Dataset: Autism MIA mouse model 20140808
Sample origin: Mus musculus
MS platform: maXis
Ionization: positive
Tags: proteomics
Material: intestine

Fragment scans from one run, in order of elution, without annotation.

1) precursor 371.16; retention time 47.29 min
(48.02,23)
(107.09,58)
(238.14,30)
(262.44,26)
(301.01,31)
(301.20,35)
(304.96,23)
(318.23,45)
(324.33,22)
(350.17,35)
(366.61,22)
(367.44,25)
(369.27,55)
(369.30,20)
(369.39,58)
(369.43,11)
(371.16,100)
(371.28,21)

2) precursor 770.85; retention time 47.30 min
(75.64,7)
(97.11,7)
(121.11,10)
(132.39,7)
(132.99,7)
(151.98,6)
(158.96,35)
(160.10,7)
(164.01,12)
(171.12,7)
(207.93,6)
(218.93,7)
(225.82,6)
(226.95,100)
(226.99,7)
(227.95,7)
(228.96,11)
(242.93,19)
(247.18,6)
(276.94,8)
(294.94,10)
(362.92,14)
(430.91,25)
(498.90,30)
(504.86,6)
(566.89,17)
(577.45,8)
(605.55,6)
(627.65,7)
(629.55,7)
(634.87,23)
(699.10,6)
(702.85,8)
(704.62,9)
(768.54,7)
(770.58,7)

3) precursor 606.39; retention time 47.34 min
(86.24,24)
(135.00,47)
(142.94,30)
(153.01,21)
(174.94,20)
(180.90,22)
(202.99,25)
(226.95,21)
(242.95,24)
(269.07,23)
(270.98,21)
(298.92,29)
(333.95,24)
(357.18,28)
(360.87,21)
(362.93,26)
(379.92,22)
(401.22,21)
(401.93,39)
(405.28,26)
(406.95,21)
(425.32,21)
(430.92,26)
(446.89,20)
(469.93,24)
(471.26,20)
(522.89,23)
(542.94,22)
(562.37,27)
(569.32,20)
(570.86,27)
(603.44,23)
(606.15,26)
(606.35,39)
(606.39,100)
(606.55,31)

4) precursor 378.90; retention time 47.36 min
(95.56,39)
(116.67,7)
(118.36,58)
(174.85,25)
(174.94,100)
(174.98,31)
(175.03,36)
(184.08,44)
(226.95,36)
(242.93,76)
(242.97,49)
(244.92,52)
(264.27,50)
(283.89,32)
(291.74,50)
(295.14,33)
(312.06,39)
(377.29,39)

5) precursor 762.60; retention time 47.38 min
(140.96,10)
(142.72,14)
(150.97,12)
(184.07,100)
(184.10,12)
(185.08,11)
(186.08,10)
(191.22,12)
(206.89,11)
(218.91,10)
(226.95,18)
(242.93,20)
(290.18,12)
(293.15,10)
(311.93,12)
(362.93,23)
(371.22,10)
(401.94,11)
(430.91,12)
(463.89,9)
(510.10,10)
(527.19,11)
(556.85,9)
(582.86,13)
(592.36,9)
(603.52,11)
(621.29,12)
(625.51,11)
(650.85,9)
(689.34,10)
(692.54,10)
(730.12,12)
(760.52,9)
(762.49,16)
(762.60,64)
(762.69,10)

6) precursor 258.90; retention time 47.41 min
(93.42,15)
(178.99,83)
(191.67,50)
(242.20,78)
(246.10,87)
(257.15,100)

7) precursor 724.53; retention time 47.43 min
(78.39,27)
(158.96,68)
(177.82,32)
(226.95,100)
(227.96,28)
(230.93,33)
(279.26,24)
(294.95,25)
(316.18,26)
(339.08,28)
(362.92,48)
(367.12,26)
(402.28,26)
(430.91,49)
(431.90,25)
(449.89,24)
(467.19,26)
(539.42,24)
(558.96,26)
(567.89,27)
(570.78,24)
(570.89,29)
(584.89,24)
(590.53,30)
(591.51,61)
(594.81,33)
(640.82,24)
(650.84,29)
(706.86,26)
(718.89,35)
(720.43,26)
(721.92,26)
(722.00,26)
(722.43,25)
(724.20,30)
(724.52,48)

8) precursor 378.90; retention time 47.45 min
(82.94,59)
(106.95,58)
(107.97,58)
(142.94,64)
(158.82,53)
(158.96,49)
(159.98,40)
(160.02,40)
(174.95,65)
(226.94,41)
(227.95,30)
(242.93,100)
(243.95,28)
(244.92,46)
(245.95,36)
(264.26,7)
(311.96,38)
(312.99,40)
(334.10,27)
(339.14,51)
(353.59,27)
(376.56,24)
(377.16,40)

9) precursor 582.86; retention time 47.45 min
(106.95,35)
(158.97,56)
(195.96,39)
(216.92,30)
(226.95,100)
(226.99,43)
(242.70,33)
(242.92,92)
(244.92,33)
(245.93,62)
(262.89,38)
(295.96,37)
(310.91,66)
(331.87,36)
(334.85,38)
(362.95,39)
(378.90,72)
(420.87,30)
(428.05,31)
(430.99,30)
(434.91,52)
(444.88,31)
(446.89,54)
(446.90,39)
(446.91,54)
(457.29,37)
(468.85,33)
(483.92,36)
(502.29,31)
(519.24,31)
(533.21,46)
(540.86,33)
(549.86,36)
(580.29,36)
(581.34,33)
(582.50,34)

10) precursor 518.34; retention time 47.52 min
(95.42,27)
(106.95,31)
(161.02,34)
(162.93,27)
(226.95,35)
(226.98,31)
(231.98,24)
(242.92,25)
(265.96,31)
(267.88,27)
(322.83,32)
(342.76,38)
(345.08,27)
(352.89,37)
(362.91,30)
(378.99,31)
(381.28,34)
(382.87,32)
(389.24,37)
(431.67,29)
(435.25,33)
(453.18,32)
(453.30,34)
(453.78,33)
(468.86,25)
(474.86,27)
(483.32,32)
(498.79,24)
(515.35,49)
(516.19,34)
(516.23,29)
(516.28,38)
(516.38,26)
(516.45,30)
(518.34,100)
(518.69,27)

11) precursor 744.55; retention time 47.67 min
(135.11,35)
(265.25,38)
(286.06,39)
(309.17,44)
(311.73,35)
(325.31,39)
(328.17,38)
(337.28,39)
(341.30,33)
(379.13,42)
(384.08,33)
(428.96,42)
(482.33,40)
(486.91,37)
(489.30,37)
(504.21,40)
(522.28,40)
(598.77,44)
(602.59,33)
(603.53,90)
(604.53,51)
(604.56,60)
(605.53,71)
(606.57,53)
(634.16,42)
(655.27,32)
(662.96,37)
(663.07,42)
(668.75,35)
(688.62,44)
(691.66,42)
(697.40,34)
(698.40,42)
(716.37,34)
(717.40,46)
(744.55,100)

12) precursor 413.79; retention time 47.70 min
(147.96,45)
(155.66,48)
(164.02,45)
(201.17,47)
(241.97,47)
(242.63,52)
(250.94,48)
(259.98,77)
(309.39,53)
(310.87,44)
(317.86,49)
(318.11,54)
(320.91,48)
(321.20,98)
(322.15,54)
(329.84,44)
(339.22,91)
(340.22,73)
(342.86,58)
(344.08,44)
(348.38,50)
(352.88,49)
(357.84,56)
(360.87,45)
(364.22,47)
(365.38,54)
(369.43,47)
(370.68,49)
(370.88,100)
(377.90,75)
(388.90,68)
(392.27,49)
(393.88,47)
(397.28,51)
(401.11,50)
(408.49,53)

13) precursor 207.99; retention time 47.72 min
(53.24,47)
(114.92,41)
(120.96,49)
(125.99,69)
(134.94,44)
(143.96,43)
(146.00,41)
(148.94,57)
(155.95,45)
(156.97,100)
(157.98,50)
(161.42,42)
(165.05,46)
(165.94,41)
(166.96,75)
(167.02,48)
(168.95,43)
(168.97,48)
(172.95,52)
(174.99,42)
(175.96,41)
(180.95,47)
(183.44,46)
(183.96,53)
(184.97,84)
(187.95,54)
(189.95,48)
(190.95,42)
(193.97,50)
(194.95,89)
(194.99,45)
(195.63,50)
(195.94,42)
(196.07,56)
(196.47,50)
(203.94,41)

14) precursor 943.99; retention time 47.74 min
(327.13,22)
(341.30,24)
(383.42,29)
(447.04,29)
(480.00,30)
(485.63,23)
(520.17,18)
(531.22,19)
(533.25,20)
(600.24,22)
(607.37,32)
(616.24,18)
(625.81,17)
(654.99,39)
(699.54,48)
(720.73,27)
(744.17,16)
(746.61,22)
(747.17,17)
(782.67,21)
(784.60,26)
(823.12,29)
(830.74,30)
(846.66,16)
(858.63,16)
(871.32,28)
(872.11,18)
(883.52,42)
(894.02,29)
(896.66,20)
(898.34,22)
(900.20,27)
(940.44,27)
(940.55,24)
(943.99,100)
(944.11,27)

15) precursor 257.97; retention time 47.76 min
(56.95,41)
(120.69,50)
(127.94,37)
(134.36,41)
(140.92,65)
(170.96,39)
(172.40,38)
(172.94,43)
(182.31,43)
(194.44,50)
(198.93,71)
(199.93,48)
(201.91,48)
(205.96,42)
(206.68,47)
(213.93,45)
(215.92,39)
(216.94,45)
(217.95,42)
(218.94,42)
(219.93,46)
(221.95,38)
(223.40,43)
(227.90,49)
(228.22,38)
(234.92,50)
(234.95,100)
(234.97,58)
(235.45,42)
(236.94,66)
(240.91,44)
(241.92,53)
(241.96,46)
(252.96,49)
(253.96,41)
(257.90,50)

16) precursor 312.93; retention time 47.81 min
(77.49,33)
(126.91,31)
(128.44,33)
(131.01,32)
(157.90,27)
(163.50,44)
(172.24,32)
(186.14,33)
(201.58,35)
(207.16,42)
(214.92,28)
(226.94,27)
(228.89,31)
(230.94,31)
(241.59,33)
(242.11,30)
(242.99,31)
(260.94,55)
(261.12,28)
(266.91,28)
(269.62,33)
(269.92,35)
(273.59,28)
(273.89,38)
(276.91,100)
(286.78,41)
(288.93,31)
(290.90,54)
(290.93,35)
(291.92,44)
(294.92,40)
(296.18,37)
(296.87,28)
(296.93,30)
(302.40,33)
(312.92,77)

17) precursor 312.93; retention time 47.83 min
(127.51,30)
(146.92,23)
(158.92,23)
(196.92,26)
(204.88,36)
(221.36,32)
(221.59,33)
(237.20,30)
(250.60,29)
(253.43,25)
(257.95,25)
(259.91,25)
(260.93,25)
(261.10,26)
(264.91,25)
(268.09,24)
(269.40,32)
(271.38,24)
(276.91,100)
(277.93,23)
(278.63,25)
(278.91,23)
(279.13,25)
(279.90,26)
(281.43,29)
(281.64,24)
(283.41,28)
(285.27,23)
(288.72,24)
(288.92,39)
(289.41,23)
(289.95,23)
(294.92,77)
(296.92,25)
(300.15,30)
(312.92,35)

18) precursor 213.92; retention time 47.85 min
(85.40,39)
(89.75,41)
(119.53,57)
(133.93,54)
(133.98,56)
(143.99,43)
(146.91,39)
(149.94,41)
(150.93,43)
(157.46,43)
(157.97,43)
(158.98,48)
(159.96,52)
(168.96,100)
(170.96,48)
(172.98,48)
(173.93,54)
(174.96,39)
(177.96,49)
(180.53,51)
(181.49,70)
(183.92,49)
(184.09,39)
(187.02,49)
(191.46,46)
(195.92,45)
(198.64,58)
(200.94,61)
(201.94,42)
(202.64,57)
(202.95,50)
(205.45,65)
(206.86,49)
(209.95,55)
(211.95,53)
(212.14,44)

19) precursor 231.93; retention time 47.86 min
(50.67,61)
(128.95,74)
(149.92,58)
(153.96,55)
(163.94,70)
(165.74,59)
(175.11,69)
(182.95,86)
(183.93,69)
(184.95,66)
(187.11,55)
(190.42,74)
(190.95,100)
(190.99,68)
(191.95,85)
(198.42,78)
(198.93,54)
(199.42,53)
(201.96,70)
(203.91,62)
(206.02,53)
(208.43,70)
(208.95,54)
(209.96,70)
(210.95,86)
(212.94,62)
(214.87,66)
(214.91,55)
(215.03,62)
(216.95,58)
(217.94,57)
(219.94,59)
(225.92,74)
(228.88,57)
(230.04,68)
(231.93,72)

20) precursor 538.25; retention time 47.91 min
(201.19,27)
(302.46,26)
(321.33,27)
(336.07,25)
(336.92,29)
(341.58,26)
(353.02,24)
(357.36,24)
(364.99,25)
(373.07,26)
(385.12,34)
(406.84,32)
(440.32,29)
(452.65,35)
(466.46,46)
(468.79,34)
(469.50,38)
(484.31,47)
(489.48,26)
(489.70,26)
(490.00,29)
(491.22,27)
(498.33,25)
(498.49,91)
(498.55,28)
(498.64,26)
(498.98,50)
(502.23,48)
(506.17,31)
(507.51,100)
(510.01,30)
(512.13,27)
(520.23,26)
(521.03,34)
(521.24,25)
(534.07,29)

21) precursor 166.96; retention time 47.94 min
(64.63,31)
(64.79,35)
(78.93,19)
(81.63,24)
(105.47,28)
(109.95,42)
(110.98,34)
(115.96,23)
(120.75,28)
(125.99,100)
(127.96,29)
(130.01,33)
(130.19,31)
(130.94,15)
(133.99,45)
(134.48,30)
(134.99,35)
(136.48,31)
(137.47,37)
(141.49,21)
(141.95,26)
(143.00,31)
(143.49,40)
(143.96,28)
(144.00,21)
(145.02,19)
(145.49,21)
(147.02,24)
(150.48,24)
(150.50,26)
(153.91,18)
(154.49,37)
(155.98,29)
(158.96,24)
(161.98,28)
(162.97,33)

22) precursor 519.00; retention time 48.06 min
(337.85,23)
(351.88,19)
(373.81,33)
(380.60,27)
(383.35,25)
(384.18,29)
(404.29,21)
(421.01,25)
(430.83,19)
(433.71,23)
(435.83,28)
(436.03,25)
(437.73,23)
(445.82,20)
(450.33,28)
(450.79,20)
(454.30,20)
(455.49,26)
(457.80,19)
(466.18,27)
(466.83,26)
(469.13,30)
(473.08,19)
(480.36,28)
(486.78,21)
(488.33,25)
(489.51,33)
(498.50,81)
(499.00,22)
(499.28,28)
(499.50,19)
(501.00,19)
(506.69,23)
(507.50,100)
(510.00,20)
(519.02,24)

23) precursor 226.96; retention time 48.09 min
(66.18,21)
(72.14,19)
(81.29,21)
(88.39,16)
(119.77,18)
(120.46,19)
(120.95,26)
(126.70,17)
(138.96,49)
(142.95,16)
(155.46,21)
(156.97,28)
(157.98,20)
(166.96,30)
(167.03,16)
(174.43,21)
(174.99,33)
(176.42,18)
(183.92,17)
(184.97,100)
(185.93,16)
(186.97,33)
(191.94,16)
(192.07,18)
(193.08,17)
(193.96,18)
(194.46,16)
(198.00,16)
(200.95,20)
(202.94,16)
(203.95,18)
(205.46,16)
(207.98,33)
(213.46,17)
(214.97,16)
(226.96,16)

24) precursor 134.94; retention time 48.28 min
(97.96,70)
(105.53,80)
(106.98,92)
(110.01,80)
(116.00,58)
(116.93,55)
(118.95,57)
(120.00,100)
(124.98,75)
(125.00,77)
(132.73,25)
(134.94,68)
(134.97,87)

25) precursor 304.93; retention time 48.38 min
(78.02,26)
(109.54,33)
(134.61,28)
(137.01,24)
(185.93,26)
(193.80,23)
(201.41,30)
(217.89,30)
(219.89,38)
(220.06,26)
(227.88,53)
(229.88,28)
(237.88,52)
(250.44,37)
(261.92,34)
(263.42,33)
(263.91,100)
(263.95,28)
(264.91,34)
(265.91,29)
(266.89,26)
(267.93,27)
(269.93,28)
(274.93,23)
(278.92,30)
(279.89,31)
(281.41,32)
(281.92,35)
(283.92,40)
(284.40,29)
(287.90,34)
(290.90,28)
(291.67,27)
(301.08,27)
(302.95,29)
(304.93,46)

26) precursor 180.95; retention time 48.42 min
(73.49,43)
(95.02,44)
(95.99,32)
(97.99,32)
(99.43,50)
(101.95,21)
(111.52,42)
(117.93,37)
(118.55,32)
(120.95,100)
(121.95,27)
(130.97,42)
(133.45,45)
(134.94,43)
(135.94,27)
(136.85,21)
(138.00,40)
(138.96,40)
(140.49,52)
(140.96,28)
(141.96,52)
(148.47,46)
(152.96,43)
(156.97,68)
(156.99,49)
(158.96,30)
(159.97,77)
(162.93,20)
(165.48,30)
(169.89,27)
(169.94,57)
(173.91,32)
(174.99,38)
(177.96,44)
(177.98,37)
(180.95,59)

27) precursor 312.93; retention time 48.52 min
(124.81,29)
(148.99,22)
(154.87,26)
(174.98,26)
(199.02,23)
(214.92,24)
(216.37,33)
(253.90,24)
(258.89,24)
(263.91,27)
(264.95,23)
(270.91,28)
(273.40,33)
(273.94,31)
(276.91,34)
(277.90,22)
(278.38,23)
(278.89,24)
(280.91,29)
(284.01,25)
(284.92,28)
(287.92,24)
(290.43,24)
(290.91,55)
(291.90,24)
(292.93,33)
(294.92,100)
(295.56,32)
(296.85,28)
(296.93,24)
(299.90,34)
(302.43,27)
(304.89,29)
(306.90,28)
(310.93,25)
(312.93,26)

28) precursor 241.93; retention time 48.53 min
(46.14,30)
(88.95,30)
(101.62,34)
(120.87,26)
(135.94,37)
(143.00,37)
(163.01,39)
(175.96,33)
(178.96,28)
(181.92,37)
(182.41,33)
(182.93,41)
(183.90,28)
(191.94,35)
(194.94,27)
(197.90,37)
(198.96,26)
(199.90,26)
(202.96,36)
(203.91,29)
(204.86,31)
(206.43,27)
(206.45,28)
(206.96,30)
(209.64,34)
(210.00,36)
(212.92,39)
(215.94,33)
(215.98,52)
(218.01,27)
(218.65,30)
(219.93,29)
(221.92,100)
(227.21,32)
(234.96,26)
(239.93,39)

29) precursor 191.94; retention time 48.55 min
(48.76,42)
(51.94,39)
(83.13,40)
(108.08,36)
(123.96,49)
(131.93,41)
(133.96,34)
(134.94,39)
(136.96,61)
(138.96,39)
(145.97,48)
(146.46,49)
(148.94,45)
(149.99,40)
(150.95,37)
(152.95,38)
(153.94,50)
(154.98,38)
(155.46,54)
(157.48,41)
(159.95,38)
(160.47,47)
(162.97,58)
(166.97,36)
(170.96,33)
(171.47,100)
(172.98,46)
(173.98,38)
(175.53,49)
(177.02,44)
(177.98,55)
(179.95,54)
(180.47,74)
(181.46,59)
(181.97,43)
(182.48,39)

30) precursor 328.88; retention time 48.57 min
(137.24,38)
(171.00,35)
(172.35,36)
(180.11,33)
(207.94,33)
(227.41,33)
(228.89,39)
(230.91,38)
(235.42,46)
(242.40,37)
(260.65,34)
(260.89,37)
(263.90,34)
(269.92,100)
(270.88,34)
(271.99,46)
(272.64,61)
(276.91,66)
(277.91,37)
(279.35,51)
(281.36,35)
(283.94,40)
(286.39,53)
(286.93,39)
(288.44,61)
(288.88,35)
(290.24,37)
(290.89,94)
(293.42,51)
(296.91,46)
(299.90,68)
(306.91,39)
(314.38,46)
(315.88,46)
(315.93,52)
(327.18,51)
